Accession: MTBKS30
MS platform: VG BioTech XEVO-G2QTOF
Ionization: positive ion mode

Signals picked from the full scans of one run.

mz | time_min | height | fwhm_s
110.008 | 0.75 | 9.5e2 | 4
66.019 | 0.75 | 2.4e2 | 2
82.028 | 1.35 | 2.1e2 | 5
84.042 | 1.39 | 7.9e1 | 3
265.159 | 4.63 | 8.4e1 | 4
606.274 | 4.99 | 7.9e2 | 4
122.026 | 5.00 | 9.6e1 | 2
123.080 | 5.28 | 2.8e2 | 7
432.215 | 5.35 | 7.9e1 | 6
1201.456 | 5.36 | 2.1e3 | 4
169.086 | 5.36 | 1.5e3 | 6
503.266 | 5.36 | 1.5e3 | 5
450.231 | 5.36 | 1.1e2 | 2
548.211 | 5.38 | 2.0e2 | 3
547.198 | 5.39 | 3.3e2 | 5
170.092 | 5.41 | 1.8e2 | 10
1086.487 | 5.41 | 8.7e1 | 11
123.080 | 5.44 | 1.8e2 | 7
504.266 | 5.48 | 3.8e2 | 10
125.095 | 5.59 | 4.2e1 | 6
169.085 | 5.77 | 1.8e3 | 8
567.228 | 5.77 | 1.8e3 | 5
451.250 | 5.77 | 3.5e2 | 9
434.240 | 5.78 | 7.0e1 | 9
531.197 | 5.79 | 5.7e2 | 5
1072.491 | 5.81 | 1.9e2 | 8
433.244 | 5.86 | 1.1e2 | 5
1089.500 | 5.87 | 8.2e2 | 3
487.271 | 5.87 | 6.0e2 | 12
1071.495 | 5.87 | 1.0e2 | 6
452.247 | 5.91 | 7.5e1 | 4
169.085 | 6.04 | 1.4e3 | 3
299.168 | 6.04 | 3.0e2 | 3
423.289 | 6.72 | 3.0e3 | 5
689.355 | 6.72 | 6.0e2 | 5
169.084 | 6.89 | 2.7e2 | 12
123.080 | 6.92 | 3.9e2 | 3
433.239 | 7.23 | 1.5e2 | 4
263.136 | 7.28 | 4.1e1 | 7
157.102 | 7.98 | 1.2e2 | 4
142.079 | 7.98 | 4.5e1 | 4
593.270 | 11.23 | 8.8e2 | 3
525.232 | 12.10 | 1.9e2 | 6
525.225 | 12.36 | 1.8e2 | 8
141.958 | 13.19 | 1.6e2 | 9
97.969 | 13.31 | 1.3e2 | 7
141.957 | 13.41 | 1.3e2 | 7
